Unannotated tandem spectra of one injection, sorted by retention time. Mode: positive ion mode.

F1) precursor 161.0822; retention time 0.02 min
MZ: [54.035, 67.030, 68.050, 69.045, 79.030, 92.050, 93.045, 95.061, 96.045, 107.061, 108.056, 111.056, 119.060, 120.056, 121.064, 134.071, 136.051, 161.082]
y: [155, 83, 380, 79, 103, 128, 607, 194, 220, 44, 33, 43, 186, 803, 264, 216, 36, 999]

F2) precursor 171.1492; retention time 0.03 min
MZ: [72.045, 83.086, 89.071, 116.149, 171.149]
y: [742, 233, 999, 41, 879]

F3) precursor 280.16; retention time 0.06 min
MZ: [65.082, 128.886, 147.019, 149.023, 150.027]
y: [372, 67, 64, 999, 86]

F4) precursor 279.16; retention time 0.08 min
MZ: [57.071, 119.031, 149.023, 195.016, 219.057, 234.863]
y: [51, 38, 999, 31, 37, 39]

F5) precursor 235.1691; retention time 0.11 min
MZ: [50.065, 57.071, 83.045, 179.107, 235.169]
y: [155, 244, 221, 264, 999]

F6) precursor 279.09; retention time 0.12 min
MZ: [71.086, 131.141, 149.023, 150.027, 158.100, 219.057, 279.093]
y: [55, 40, 999, 71, 45, 74, 212]

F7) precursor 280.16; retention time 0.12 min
MZ: [56.925, 74.928, 149.023, 150.027]
y: [56, 51, 999, 90]

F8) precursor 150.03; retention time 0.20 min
MZ: [65.039, 67.030, 68.033, 93.034, 93.070, 121.029, 121.040, 122.032, 150.027]
y: [156, 534, 35, 54, 49, 999, 236, 124, 791]

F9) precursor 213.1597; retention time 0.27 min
MZ: [88.076, 92.001, 114.055, 182.105, 213.161]
y: [999, 60, 57, 56, 148]

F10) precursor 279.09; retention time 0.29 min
MZ: [57.071, 69.081, 149.023, 160.153, 219.058, 279.093]
y: [44, 37, 999, 40, 44, 292]

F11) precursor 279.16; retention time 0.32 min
MZ: [57.071, 149.023, 150.027, 219.057]
y: [40, 999, 42, 63]

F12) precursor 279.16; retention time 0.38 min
MZ: [53.039, 57.071, 71.086, 149.023, 177.230, 219.058, 220.061]
y: [30, 32, 64, 999, 36, 54, 37]

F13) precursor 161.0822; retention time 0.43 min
MZ: [54.035, 66.034, 67.030, 68.050, 69.045, 79.030, 92.050, 93.045, 95.061, 96.045, 107.061, 108.056, 111.056, 119.061, 120.056, 121.064, 134.071, 161.082]
y: [145, 48, 80, 347, 117, 132, 117, 642, 204, 218, 70, 62, 94, 225, 824, 274, 190, 999]

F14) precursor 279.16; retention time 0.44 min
MZ: [121.886, 149.023, 219.057]
y: [31, 999, 47]

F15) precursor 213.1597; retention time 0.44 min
MZ: [56.817, 64.129, 64.132, 73.037, 79.570, 88.076, 109.203, 157.692, 213.159]
y: [53, 239, 577, 57, 54, 999, 60, 57, 85]

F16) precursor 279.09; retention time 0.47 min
MZ: [50.947, 57.071, 71.086, 149.023, 219.057, 279.093]
y: [34, 48, 46, 999, 57, 290]

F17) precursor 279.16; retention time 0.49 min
MZ: [57.071, 76.020, 76.024, 117.942, 149.023, 168.965]
y: [52, 31, 34, 36, 999, 33]

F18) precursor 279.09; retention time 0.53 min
MZ: [71.086, 149.023, 150.028, 163.020, 163.943, 188.134, 219.058, 242.914, 279.094]
y: [56, 999, 41, 35, 31, 33, 60, 34, 300]

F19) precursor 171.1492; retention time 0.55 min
MZ: [72.045, 83.086, 89.071, 171.149]
y: [712, 191, 999, 879]

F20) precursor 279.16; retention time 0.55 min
MZ: [57.071, 71.086, 149.023, 150.026, 188.922, 219.056, 260.095]
y: [52, 42, 999, 50, 36, 42, 41]

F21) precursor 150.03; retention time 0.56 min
MZ: [65.039, 67.030, 93.034, 121.029, 121.040, 122.032, 150.027]
y: [185, 629, 40, 999, 162, 125, 825]

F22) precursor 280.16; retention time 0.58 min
MZ: [149.023, 150.027]
y: [999, 228]

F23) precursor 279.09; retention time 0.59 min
MZ: [149.023, 191.826, 219.057, 279.093]
y: [999, 38, 50, 262]

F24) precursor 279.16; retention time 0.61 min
MZ: [57.071, 149.023, 192.767]
y: [64, 999, 34]

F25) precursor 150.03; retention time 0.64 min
MZ: [65.039, 67.030, 121.029, 121.040, 122.032, 150.027]
y: [134, 999, 908, 185, 115, 713]

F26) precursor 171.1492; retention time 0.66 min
MZ: [72.045, 83.086, 89.071, 171.149]
y: [649, 236, 999, 709]

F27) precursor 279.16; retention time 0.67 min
MZ: [57.071, 119.981, 149.023, 219.057, 257.317]
y: [49, 34, 999, 43, 38]

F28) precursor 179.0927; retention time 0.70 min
MZ: [95.061, 101.128, 118.008, 137.083]
y: [439, 93, 88, 999]

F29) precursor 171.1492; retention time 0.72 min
MZ: [55.055, 72.045, 83.086, 89.071, 171.149]
y: [56, 799, 105, 999, 819]

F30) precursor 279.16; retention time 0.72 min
MZ: [57.071, 149.023, 201.047]
y: [85, 999, 39]

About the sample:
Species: Euphorbiaceae
Mass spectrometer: Q-Exactive Plus
Preparation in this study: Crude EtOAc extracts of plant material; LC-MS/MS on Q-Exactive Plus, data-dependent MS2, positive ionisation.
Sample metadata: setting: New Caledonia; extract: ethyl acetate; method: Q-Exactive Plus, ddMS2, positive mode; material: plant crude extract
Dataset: New Caledonian Euphorbiaceae part2
Accession: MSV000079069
